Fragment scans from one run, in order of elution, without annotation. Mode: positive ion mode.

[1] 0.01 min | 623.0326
# mz | relative abundance
287.9480 | 5
289.9480 | 5
291.9408 | 7
329.9566 | 5
331.9533 | 8
333.9496 | 5
351.9596 | 6
353.9514 | 4
393.9718 | 15
413.9792 | 11
415.9741 | 8
416.9625 | 4
455.9899 | 16
457.9843 | 7
475.9948 | 21
477.9906 | 27
540.0062 | 93
541.0089 | 9
558.0150 | 33
559.0189 | 5
623.0316 | 100

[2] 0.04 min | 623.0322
# mz | relative abundance
289.9423 | 4
290.9268 | 4
291.9428 | 4
331.9533 | 12
351.9625 | 5
353.9620 | 5
393.9701 | 19
395.9669 | 4
413.9787 | 13
415.9758 | 10
455.9872 | 14
475.9909 | 19
477.9888 | 35
540.0065 | 84
541.0094 | 10
558.0173 | 24
623.0330 | 100

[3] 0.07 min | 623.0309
# mz | relative abundance
125.9923 | 4
269.9376 | 5
289.9434 | 6
290.9290 | 5
331.9546 | 10
351.9613 | 8
352.9437 | 4
353.9546 | 5
373.9617 | 5
393.9712 | 16
395.9680 | 4
413.9781 | 12
415.9721 | 10
455.9891 | 16
475.9949 | 21
477.9894 | 32
478.9931 | 5
540.0063 | 89
541.0094 | 14
558.0170 | 31
623.0331 | 100

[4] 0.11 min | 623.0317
# mz | relative abundance
287.9443 | 4
289.9434 | 7
331.9539 | 8
351.9613 | 8
353.9550 | 4
393.9714 | 20
413.9789 | 8
415.9735 | 11
455.9875 | 14
457.9802 | 5
475.9938 | 17
477.9901 | 31
540.0068 | 81
541.0093 | 11
558.0158 | 22
559.0186 | 5
623.0322 | 100

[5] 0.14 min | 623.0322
# mz | relative abundance
269.9381 | 7
287.9474 | 5
289.9413 | 6
290.9290 | 5
331.9547 | 7
333.9485 | 5
351.9602 | 8
373.9613 | 5
393.9714 | 18
395.9691 | 5
413.9773 | 13
415.9761 | 10
455.9869 | 17
457.9853 | 6
475.9944 | 18
477.9872 | 31
494.0110 | 4
540.0054 | 85
541.0101 | 11
558.0171 | 32
559.0118 | 4
623.0312 | 100

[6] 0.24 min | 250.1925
# mz | relative abundance
76.0769 | 4
81.0723 | 7
84.0821 | 18
85.0655 | 3
99.0443 | 4
102.0918 | 30
116.1079 | 100
117.1133 | 4
120.0557 | 4
123.0798 | 5
123.1161 | 64
128.1074 | 5
129.0132 | 3
136.0615 | 11
137.0459 | 3
142.1233 | 7
145.0502 | 23
147.0185 | 5
184.1684 | 4
198.1894 | 5
200.1461 | 15
202.1079 | 42

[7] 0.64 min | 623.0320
# mz | relative abundance
125.9917 | 4
269.9370 | 4
287.9488 | 5
289.9459 | 7
290.9264 | 4
291.9409 | 4
331.9562 | 7
333.9517 | 4
349.9646 | 5
351.9617 | 6
373.9637 | 5
393.9698 | 16
413.9789 | 13
415.9715 | 10
455.9917 | 15
457.9842 | 6
475.9927 | 18
477.9903 | 33
540.0068 | 77
541.0089 | 9
558.0148 | 26
623.0319 | 100

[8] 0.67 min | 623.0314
# mz | relative abundance
287.9482 | 6
289.9455 | 4
291.9397 | 5
311.9465 | 4
331.9565 | 13
333.9505 | 9
351.9597 | 10
353.9530 | 5
393.9698 | 22
395.9677 | 5
413.9762 | 16
415.9719 | 11
455.9835 | 14
457.9778 | 6
475.9938 | 22
477.9896 | 35
478.9945 | 6
540.0057 | 92
541.0118 | 12
558.0161 | 31
559.0236 | 5
623.0318 | 100

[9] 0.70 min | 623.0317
# mz | relative abundance
287.9521 | 4
289.9435 | 4
291.9411 | 5
331.9542 | 9
351.9640 | 6
353.9560 | 5
393.9701 | 16
395.9638 | 4
413.9792 | 12
415.9727 | 10
455.9860 | 15
457.9826 | 6
475.9955 | 16
477.9911 | 30
478.9800 | 5
540.0063 | 80
541.0115 | 14
558.0173 | 26
623.0320 | 100

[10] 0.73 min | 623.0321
# mz | relative abundance
267.9430 | 4
287.9476 | 7
289.9419 | 5
291.9359 | 4
331.9535 | 9
351.9603 | 7
353.9562 | 4
393.9730 | 21
413.9795 | 11
415.9746 | 11
455.9868 | 16
457.9842 | 6
475.9917 | 20
477.9899 | 29
540.0056 | 84
541.0063 | 8
558.0140 | 28
623.0316 | 100

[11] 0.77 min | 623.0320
# mz | relative abundance
289.9460 | 5
331.9533 | 10
333.9481 | 4
349.9644 | 4
351.9637 | 6
373.9626 | 4
393.9739 | 18
413.9751 | 10
415.9712 | 14
455.9881 | 14
457.9832 | 5
475.9945 | 16
477.9908 | 29
478.9840 | 5
540.0056 | 75
541.0092 | 10
558.0179 | 29
623.0322 | 100

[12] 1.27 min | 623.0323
# mz | relative abundance
269.9378 | 6
289.9446 | 7
331.9548 | 11
333.9474 | 4
351.9604 | 7
393.9702 | 16
413.9792 | 13
415.9726 | 14
455.9881 | 19
457.9883 | 4
475.9925 | 19
477.9903 | 39
478.9901 | 5
540.0067 | 94
541.0085 | 10
558.0136 | 30
559.0220 | 5
623.0319 | 100

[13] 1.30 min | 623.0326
# mz | relative abundance
269.9381 | 6
287.9482 | 5
289.9438 | 8
290.9290 | 5
331.9537 | 9
351.9615 | 6
352.9445 | 4
353.9543 | 4
393.9727 | 23
413.9759 | 13
415.9711 | 12
455.9872 | 16
457.9834 | 5
475.9930 | 21
477.9885 | 36
478.9831 | 4
494.0045 | 5
540.0063 | 89
541.0106 | 10
558.0161 | 32
623.0307 | 100

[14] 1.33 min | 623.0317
# mz | relative abundance
269.9384 | 5
287.9478 | 5
331.9548 | 7
351.9581 | 5
391.9756 | 6
393.9722 | 18
395.9666 | 5
413.9771 | 13
415.9734 | 14
416.9668 | 4
455.9857 | 16
457.9889 | 5
475.9935 | 19
477.9899 | 36
540.0051 | 92
541.0121 | 11
558.0172 | 30
559.0201 | 5
623.0334 | 100

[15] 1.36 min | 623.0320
# mz | relative abundance
289.9424 | 7
331.9558 | 6
351.9628 | 6
353.9557 | 5
393.9724 | 16
413.9753 | 12
415.9699 | 9
416.9662 | 4
455.9872 | 16
457.9813 | 5
475.9951 | 21
477.9896 | 31
478.9935 | 5
540.0063 | 82
541.0058 | 11
558.0167 | 23
559.0175 | 5
623.0323 | 100

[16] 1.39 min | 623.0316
# mz | relative abundance
269.9392 | 6
289.9440 | 7
290.9285 | 4
311.9478 | 4
331.9550 | 10
351.9615 | 8
354.9327 | 4
373.9657 | 4
393.9715 | 18
395.9683 | 4
413.9789 | 12
415.9726 | 11
455.9897 | 16
457.9808 | 3
475.9957 | 19
476.9940 | 3
477.9898 | 37
478.9910 | 4
540.0062 | 83
541.0134 | 9
558.0151 | 31
623.0318 | 100

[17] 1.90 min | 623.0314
# mz | relative abundance
125.9923 | 4
290.9276 | 4
331.9547 | 8
333.9520 | 4
351.9641 | 5
352.9454 | 4
353.9552 | 4
373.9647 | 5
393.9705 | 15
395.9732 | 4
413.9786 | 8
415.9723 | 12
455.9881 | 16
457.9824 | 5
475.9940 | 17
477.9915 | 29
478.9819 | 4
540.0065 | 78
541.0095 | 10
558.0185 | 30
559.0192 | 4
623.0309 | 100

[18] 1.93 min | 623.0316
# mz | relative abundance
289.9426 | 4
329.9598 | 5
331.9577 | 6
351.9590 | 5
393.9729 | 14
395.9688 | 5
413.9779 | 8
415.9711 | 8
416.9589 | 3
455.9860 | 15
457.9818 | 3
475.9933 | 18
477.9875 | 24
478.9826 | 4
540.0053 | 83
541.0099 | 10
558.0145 | 25
559.0211 | 4
623.0331 | 100

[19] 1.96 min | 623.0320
# mz | relative abundance
289.9450 | 7
309.9511 | 5
311.9457 | 4
329.9625 | 4
331.9571 | 11
333.9494 | 5
351.9602 | 8
393.9706 | 18
413.9777 | 12
415.9745 | 10
455.9896 | 22
475.9925 | 26
477.9897 | 37
478.9887 | 5
540.0046 | 90
541.0074 | 14
558.0164 | 34
559.0222 | 5
623.0320 | 100

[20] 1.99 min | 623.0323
# mz | relative abundance
269.9363 | 6
287.9489 | 3
289.9438 | 4
291.9399 | 5
331.9563 | 6
351.9612 | 7
393.9733 | 14
413.9774 | 13
415.9745 | 9
455.9880 | 12
457.9871 | 6
475.9956 | 14
477.9910 | 33
478.9814 | 3
540.0063 | 76
541.0066 | 8
558.0161 | 23
623.0335 | 100

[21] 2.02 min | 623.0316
# mz | relative abundance
269.9363 | 4
287.9492 | 5
289.9418 | 4
290.9272 | 5
331.9525 | 8
351.9604 | 8
352.9482 | 4
353.9567 | 5
373.9672 | 4
393.9714 | 17
413.9786 | 9
415.9729 | 13
455.9870 | 17
457.9833 | 9
475.9930 | 19
477.9891 | 34
540.0062 | 77
541.0099 | 11
558.0149 | 29
559.0187 | 4
623.0334 | 100

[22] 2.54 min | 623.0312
# mz | relative abundance
289.9456 | 5
290.9269 | 4
291.9368 | 5
331.9538 | 9
351.9625 | 6
393.9713 | 22
395.9663 | 5
411.9846 | 4
413.9801 | 12
415.9733 | 12
455.9890 | 11
457.9825 | 6
475.9932 | 17
477.9887 | 28
540.0067 | 77
541.0123 | 12
558.0154 | 24
623.0312 | 100

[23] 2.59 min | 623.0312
# mz | relative abundance
289.9442 | 6
290.9286 | 4
331.9542 | 10
351.9594 | 6
393.9680 | 21
395.9700 | 4
413.9782 | 14
415.9742 | 11
455.9880 | 16
457.9861 | 5
475.9938 | 24
477.9915 | 29
478.9817 | 5
540.0071 | 89
541.0115 | 15
558.0183 | 30
623.0312 | 100

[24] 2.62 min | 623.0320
# mz | relative abundance
289.9423 | 5
290.9278 | 5
331.9560 | 7
393.9711 | 18
413.9785 | 8
415.9693 | 11
416.9651 | 4
455.9865 | 15
475.9930 | 18
477.9892 | 22
478.9830 | 4
540.0058 | 77
541.0110 | 5
542.0123 | 4
558.0151 | 23
559.0182 | 5
623.0318 | 100

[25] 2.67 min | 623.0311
# mz | relative abundance
125.9934 | 4
289.9464 | 5
329.9582 | 4
331.9542 | 9
393.9724 | 15
413.9753 | 10
415.9736 | 9
455.9881 | 12
475.9932 | 15
477.9927 | 26
540.0062 | 76
541.0054 | 9
558.0133 | 26
559.0159 | 4
623.0320 | 100

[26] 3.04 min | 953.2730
# mz | relative abundance
254.0822 | 4
276.0643 | 100
277.0672 | 16
294.0754 | 3
333.0861 | 21
334.0884 | 5
400.0940 | 3
563.1129 | 4

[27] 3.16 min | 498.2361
# mz | relative abundance
115.0776 | 6
123.0427 | 10
139.0748 | 10
182.0778 | 10
209.0805 | 15
225.0754 | 5
225.1132 | 11
249.1153 | 7
251.1255 | 7
253.1429 | 9
267.1198 | 6
269.1347 | 5
275.0027 | 5
281.1015 | 8
283.1213 | 11
293.1439 | 6
295.1159 | 12
296.1489 | 23
341.1555 | 6
366.1942 | 100
367.1928 | 26
498.2366 | 25

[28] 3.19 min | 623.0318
# mz | relative abundance
146.0249 | 13
177.0670 | 16
264.0663 | 6
311.1023 | 9
311.9481 | 4
329.9607 | 4
331.9529 | 8
333.9478 | 4
351.9574 | 8
393.9723 | 18
413.9799 | 14
415.9727 | 8
455.9852 | 12
475.9928 | 14
477.9887 | 29
540.0063 | 81
541.0099 | 8
558.0175 | 27
623.0305 | 100

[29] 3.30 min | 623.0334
# mz | relative abundance
269.9395 | 5
287.9490 | 5
289.9436 | 8
291.9415 | 4
331.9537 | 6
351.9616 | 5
353.9539 | 4
393.9725 | 21
413.9752 | 9
415.9757 | 12
455.9876 | 14
475.9942 | 21
477.9896 | 32
540.0067 | 85
541.0104 | 9
558.0155 | 20
623.0328 | 100

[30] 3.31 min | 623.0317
# mz | relative abundance
290.9231 | 4
331.9546 | 15
333.9507 | 4
351.9616 | 7
353.9516 | 4
393.9686 | 20
395.9691 | 5
413.9776 | 9
415.9733 | 11
455.9880 | 14
457.9805 | 4
475.9938 | 22
477.9888 | 31
478.9972 | 6
540.0068 | 85
541.0070 | 15
558.0157 | 29
559.0225 | 5
623.0326 | 100

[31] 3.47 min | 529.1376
# mz | relative abundance
254.0824 | 22
255.0853 | 5
276.0643 | 100
277.0676 | 17
328.0509 | 2
346.0605 | 5

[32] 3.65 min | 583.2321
# mz | relative abundance
120.0443 | 3
123.0455 | 3
134.0961 | 3
209.0783 | 7
223.0943 | 2
267.1252 | 3
281.1307 | 55
282.1318 | 11
295.1124 | 4
295.1496 | 2
303.1117 | 100
304.1141 | 21
305.1187 | 2
307.1149 | 2
307.1538 | 4
321.1210 | 2
381.1860 | 2
383.2047 | 3

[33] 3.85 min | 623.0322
# mz | relative abundance
195.0986 | 4
289.9420 | 5
290.9257 | 5
307.1508 | 4
309.1273 | 4
331.9543 | 10
351.9623 | 7
393.9721 | 10
413.9759 | 10
415.9712 | 13
455.9883 | 13
475.9938 | 14
477.9906 | 19
478.9853 | 3
540.0063 | 72
541.0091 | 10
558.0175 | 25
559.0198 | 5
623.0323 | 100

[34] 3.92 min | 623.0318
# mz | relative abundance
181.0838 | 5
209.0811 | 5
290.9280 | 6
311.1449 | 5
331.9560 | 9
351.9604 | 11
391.9748 | 4
393.9688 | 18
413.9748 | 10
415.9718 | 11
455.9904 | 16
475.9956 | 12
477.9904 | 32
540.0047 | 75
541.0078 | 9
558.0165 | 24
623.0328 | 100

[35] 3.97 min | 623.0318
# mz | relative abundance
123.0420 | 5
137.0586 | 4
209.0785 | 4
281.1313 | 5
289.9456 | 6
290.9297 | 6
291.9382 | 5
331.1931 | 8
331.9522 | 11
351.9619 | 6
393.9732 | 16
413.9750 | 9
415.9707 | 11
455.9869 | 14
457.9878 | 4
475.9949 | 19
477.9872 | 32
478.9911 | 4
540.0070 | 78
541.0128 | 7
558.0158 | 29
623.0327 | 100

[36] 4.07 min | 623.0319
# mz | relative abundance
123.0423 | 6
267.1218 | 5
289.9426 | 6
290.9291 | 6
331.9518 | 7
351.9628 | 8
353.9605 | 4
365.1900 | 4
393.9669 | 18
395.9703 | 6
413.9793 | 10
415.9722 | 10
455.9897 | 22
457.9842 | 4
475.9949 | 18
477.9918 | 29
478.9927 | 4
540.0077 | 85
541.0038 | 12
558.0165 | 34
623.0334 | 100

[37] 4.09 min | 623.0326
# mz | relative abundance
123.0406 | 6
269.9400 | 5
290.9294 | 5
323.1486 | 18
331.9521 | 10
333.9522 | 5
351.9588 | 9
367.1716 | 7
391.9726 | 5
393.9714 | 24
413.9785 | 12
415.9715 | 12
455.9892 | 15
457.9794 | 5
475.9977 | 21
477.9898 | 26
478.9906 | 6
540.0056 | 90
541.0075 | 14
558.0164 | 31
559.0192 | 6
623.0307 | 100

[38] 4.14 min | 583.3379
# mz | relative abundance
99.0466 | 3
123.0427 | 7
133.1013 | 4
137.0572 | 5
145.1014 | 3
157.1044 | 3
159.1185 | 3
171.0922 | 50
172.0962 | 10
185.1336 | 5
187.0887 | 7
199.0874 | 100
199.1476 | 5
200.0910 | 15
209.0786 | 6
223.0941 | 4
259.1702 | 7
265.1087 | 3
295.1541 | 3
301.2194 | 14
323.1496 | 4
505.3065 | 7

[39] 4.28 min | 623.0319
# mz | relative abundance
193.0825 | 4
209.0799 | 4
267.9443 | 4
281.1058 | 9
287.9509 | 6
289.9406 | 5
291.9435 | 4
329.9577 | 8
331.9599 | 8
351.9580 | 6
353.2326 | 4
353.9582 | 6
393.9694 | 15
413.9759 | 14
415.9717 | 13
455.9870 | 22
475.9935 | 23
477.9904 | 37
540.0062 | 86
541.0051 | 8
558.0221 | 24
623.0330 | 100

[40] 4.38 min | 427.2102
# mz | relative abundance
111.0490 | 2
123.0436 | 4
123.0811 | 3
123.1183 | 2
135.0821 | 3
137.0592 | 2
137.0985 | 2
139.0376 | 5
163.0752 | 3
165.0948 | 3
181.0874 | 3
197.0814 | 3
209.0788 | 4
237.1089 | 3
239.0952 | 3
267.1196 | 2
296.1473 | 3
311.1627 | 100
312.1657 | 19
325.1361 | 2
328.1314 | 3
427.2122 | 70

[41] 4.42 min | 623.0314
# mz | relative abundance
331.9525 | 9
351.9590 | 5
393.9681 | 12
398.2418 | 19
413.9769 | 14
415.9767 | 11
455.9853 | 18
457.9902 | 6
475.9950 | 14
477.9864 | 35
478.9934 | 6
540.0061 | 85
541.0084 | 6
558.0171 | 31
559.0239 | 6
623.0335 | 100

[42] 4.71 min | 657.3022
# mz | relative abundance
123.0445 | 20
137.0578 | 13
146.0233 | 62
177.0662 | 100
178.0686 | 9
195.1004 | 8
197.0789 | 9
209.0798 | 8
209.1905 | 17
237.1856 | 15
252.0658 | 40
254.0800 | 12
255.1171 | 11
255.1965 | 36
280.0607 | 75
281.0659 | 12
283.1941 | 9
295.1192 | 12
298.0716 | 15
311.1025 | 15
329.1626 | 9
341.1595 | 10

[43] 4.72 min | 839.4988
# mz | relative abundance
111.0807 | 2
120.0817 | 1
123.0421 | 3
137.0576 | 2
177.0909 | 1
181.0820 | 2
193.0820 | 2
197.0795 | 2
219.1489 | 2
247.1455 | 2
251.1245 | 1
253.1406 | 1
255.1174 | 2
295.1433 | 1
323.1407 | 1
349.1973 | 1
483.2552 | 2
493.2794 | 2
515.2635 | 13
516.2633 | 5
691.4138 | 2
839.4968 | 100

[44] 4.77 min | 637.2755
# mz | relative abundance
99.0451 | 2
123.0819 | 2
146.0242 | 91
147.0280 | 6
177.0667 | 100
178.0700 | 13
181.0838 | 2
224.0721 | 10
236.0706 | 3
252.0661 | 21
253.0693 | 6
254.0795 | 3
255.1176 | 3
264.0661 | 5
280.0621 | 71
281.0644 | 10
311.1052 | 5

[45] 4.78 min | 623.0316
# mz | relative abundance
123.0799 | 4
137.0589 | 5
289.9445 | 4
295.1198 | 4
309.1707 | 4
329.9603 | 4
331.9532 | 9
337.1603 | 5
353.9548 | 5
393.9705 | 14
413.9747 | 10
415.9751 | 10
455.9887 | 12
457.9855 | 5
475.9950 | 13
477.9878 | 35
478.9845 | 5
540.0051 | 75
541.0107 | 11
558.0186 | 25
559.0120 | 6
623.0327 | 100

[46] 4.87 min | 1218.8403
# mz | relative abundance
174.1591 | 2
194.1541 | 3
222.1493 | 7
259.2137 | 3
435.2861 | 2
546.3546 | 3
547.3592 | 2
564.3664 | 3
631.4052 | 14
632.4082 | 6
649.4158 | 11
650.4187 | 4
762.5011 | 8
763.5081 | 5
875.5814 | 6
876.5945 | 2
960.6364 | 5
961.6282 | 3
962.6525 | 1
1045.6929 | 1
1146.7798 | 2
1218.8370 | 100

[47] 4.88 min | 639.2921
# mz | relative abundance
123.0430 | 4
124.0875 | 3
135.0804 | 3
146.0245 | 18
165.0933 | 2
177.0655 | 24
185.1362 | 3
193.0840 | 5
195.1037 | 3
236.0719 | 2
237.1075 | 3
251.1262 | 8
252.0665 | 4
253.1048 | 4
253.2327 | 3
279.1190 | 3
280.0609 | 11
281.0682 | 3
311.1645 | 14
413.2307 | 100
414.2323 | 20
415.2307 | 4

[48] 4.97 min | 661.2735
# mz | relative abundance
123.0452 | 3
146.0249 | 4
177.0670 | 3
181.0874 | 3
197.0779 | 4
223.0951 | 3
254.0878 | 3
260.0703 | 4
276.0643 | 98
277.0663 | 18
293.0945 | 12
294.0911 | 3
333.0856 | 6
343.1882 | 3
351.1799 | 100
352.1823 | 14
353.1894 | 3
369.1918 | 15
445.2582 | 36
446.2597 | 9
501.2101 | 3
661.2716 | 11

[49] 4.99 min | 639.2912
# mz | relative abundance
132.0455 | 2
146.0243 | 85
147.0288 | 6
177.0667 | 100
178.0696 | 9
208.0762 | 4
209.0807 | 2
210.0919 | 2
224.0709 | 3
236.0704 | 16
237.0750 | 3
238.0852 | 5
239.1201 | 4
252.0670 | 9
255.1186 | 3
264.0663 | 34
265.0697 | 4
280.0617 | 25
281.0672 | 5
282.0771 | 4
295.1093 | 4

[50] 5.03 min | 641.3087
# mz | relative abundance
123.0435 | 8
123.0801 | 5
137.0579 | 6
139.0776 | 3
146.0245 | 65
147.0281 | 7
177.0665 | 100
178.0702 | 10
193.0842 | 4
208.0738 | 4
209.0772 | 7
236.0712 | 26
237.0744 | 4
239.0872 | 5
239.1206 | 5
264.0652 | 57
265.0685 | 5
280.0615 | 6
282.0770 | 7
323.1476 | 4
341.1538 | 5
431.2373 | 3

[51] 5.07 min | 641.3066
# mz | relative abundance
123.0433 | 23
146.0244 | 93
177.0664 | 100
178.0695 | 15
179.0677 | 15
181.0855 | 19
195.0979 | 15
209.0811 | 22
223.0993 | 16
236.0730 | 33
237.1118 | 22
251.1281 | 14
253.1439 | 15
260.0672 | 17
264.0688 | 55
280.0641 | 26
295.1546 | 16
296.3320 | 18
314.3465 | 18
319.2252 | 16
323.1441 | 15
349.1638 | 18

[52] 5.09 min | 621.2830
# mz | relative abundance
123.0415 | 6
137.0961 | 6
146.0247 | 31
177.0672 | 32
195.1010 | 6
236.0735 | 10
264.0669 | 24
289.9437 | 6
296.3337 | 8
314.3439 | 9
331.9567 | 15
373.9671 | 7
393.9710 | 9
413.9801 | 14
415.9729 | 9
455.9885 | 19
457.9836 | 6
475.9952 | 15
477.9908 | 24
540.0076 | 100
541.0068 | 9
558.0189 | 23

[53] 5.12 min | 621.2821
# mz | relative abundance
146.0242 | 83
147.0278 | 7
177.0667 | 100
178.0699 | 12
208.0770 | 5
236.0717 | 29
237.0750 | 4
239.1189 | 3
264.0668 | 45
265.0702 | 8
477.9900 | 3
540.0079 | 8

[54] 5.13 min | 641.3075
# mz | relative abundance
123.0439 | 8
146.0246 | 65
147.0284 | 15
153.0536 | 6
177.0662 | 100
178.0676 | 10
181.0843 | 12
197.0776 | 8
209.0782 | 12
223.0972 | 8
236.0709 | 27
237.1106 | 6
253.1048 | 9
260.0695 | 55
264.0667 | 35
265.0717 | 14
280.0630 | 8
293.0922 | 13
295.1140 | 6
323.1502 | 6
329.1548 | 8
349.1643 | 53

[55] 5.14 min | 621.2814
# mz | relative abundance
146.0240 | 89
147.0269 | 6
177.0664 | 100
178.0689 | 9
208.0775 | 6
236.0720 | 30
237.0762 | 5
264.0668 | 36
265.0694 | 8
289.9455 | 5
329.1572 | 6
331.9610 | 5
351.9612 | 6
393.9724 | 10
413.9785 | 6
415.9680 | 6
455.9910 | 8
457.9845 | 6
475.9956 | 9
477.9891 | 15
540.0082 | 57
558.0170 | 14

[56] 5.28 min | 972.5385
# mz | relative abundance
199.1084 | 12
231.1502 | 12
261.1252 | 11
334.1768 | 100
335.1791 | 20
346.1763 | 57
347.1794 | 11
360.1931 | 60
361.1976 | 12
397.2443 | 20
445.2454 | 95
446.2480 | 19
457.2450 | 13
516.2835 | 26
539.3156 | 14
542.2970 | 47
543.3008 | 14
624.3715 | 40
625.3770 | 14
756.4260 | 16
841.4793 | 22
842.4822 | 12

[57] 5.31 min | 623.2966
# mz | relative abundance
146.0241 | 90
147.0276 | 7
177.0666 | 100
178.0701 | 10
208.0774 | 6
236.0712 | 26
237.0748 | 4
239.1178 | 5
264.0661 | 78
265.0696 | 15
475.9980 | 2
477.9877 | 4
540.0057 | 9
558.0177 | 2

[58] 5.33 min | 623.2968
# mz | relative abundance
146.0244 | 78
147.0276 | 8
177.0668 | 100
178.0700 | 11
208.0768 | 5
236.0716 | 28
237.0749 | 5
239.1197 | 4
264.0665 | 48
265.0700 | 10

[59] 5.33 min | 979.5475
# mz | relative abundance
177.0661 | 10
199.1082 | 14
318.1831 | 11
334.1776 | 100
335.1813 | 19
346.1766 | 49
347.1815 | 9
360.1934 | 46
361.1971 | 11
397.2455 | 15
445.2464 | 76
446.2484 | 24
457.2451 | 9
516.2823 | 26
539.3199 | 11
542.2974 | 31
543.3035 | 14
601.3350 | 12
638.3879 | 40
639.3909 | 13
756.4291 | 13
841.4809 | 22

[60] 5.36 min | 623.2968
# mz | relative abundance
146.0243 | 91
147.0268 | 8
177.0666 | 100
178.0695 | 10
208.0765 | 6
236.0715 | 27
237.0745 | 6
239.1197 | 3
264.0664 | 44
265.0701 | 7
540.0062 | 4

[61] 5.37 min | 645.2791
# mz | relative abundance
97.0686 | 13
121.1015 | 12
123.0407 | 28
137.0590 | 23
165.0548 | 10
179.0686 | 10
181.0820 | 20
195.1012 | 19
197.0808 | 24
209.0801 | 28
211.0956 | 13
235.1328 | 10
260.0695 | 100
267.1229 | 12
313.1699 | 11
317.0908 | 11
329.1610 | 14
341.1559 | 16
351.1798 | 80
352.1842 | 12
353.1582 | 14
369.1879 | 13

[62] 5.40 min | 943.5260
# mz | relative abundance
199.1072 | 13
277.1558 | 100
278.1600 | 17
318.1832 | 6
346.1763 | 36
347.1790 | 7
360.1921 | 22
397.2434 | 9
445.2440 | 59
446.2493 | 14
457.2476 | 5
459.2602 | 9
468.2838 | 6
539.3185 | 10
542.3005 | 22
543.3025 | 7
587.3182 | 7
624.3695 | 33
625.3769 | 11
756.4297 | 9
841.4797 | 10
912.5095 | 6

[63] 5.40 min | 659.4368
# mz | relative abundance
147.0759 | 5
155.0826 | 6
164.0731 | 11
195.1017 | 4
197.0841 | 4
209.0789 | 6
232.1290 | 20
279.1919 | 4
303.2689 | 12
304.2705 | 4
313.1783 | 17
323.1838 | 4
331.1904 | 11
331.3023 | 5
351.1800 | 12
359.2946 | 8
369.1906 | 100
370.1918 | 17
377.3014 | 6
395.2180 | 9
428.3163 | 8
659.4350 | 7

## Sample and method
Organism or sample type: PlenodomusMeliloti
MS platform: impact HD
Study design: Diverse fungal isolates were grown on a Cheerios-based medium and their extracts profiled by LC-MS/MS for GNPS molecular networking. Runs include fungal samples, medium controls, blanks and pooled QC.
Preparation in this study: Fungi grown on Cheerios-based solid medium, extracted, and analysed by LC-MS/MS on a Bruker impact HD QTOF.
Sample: material: fungal culture extract; medium: Cheerios-based medium
Dataset: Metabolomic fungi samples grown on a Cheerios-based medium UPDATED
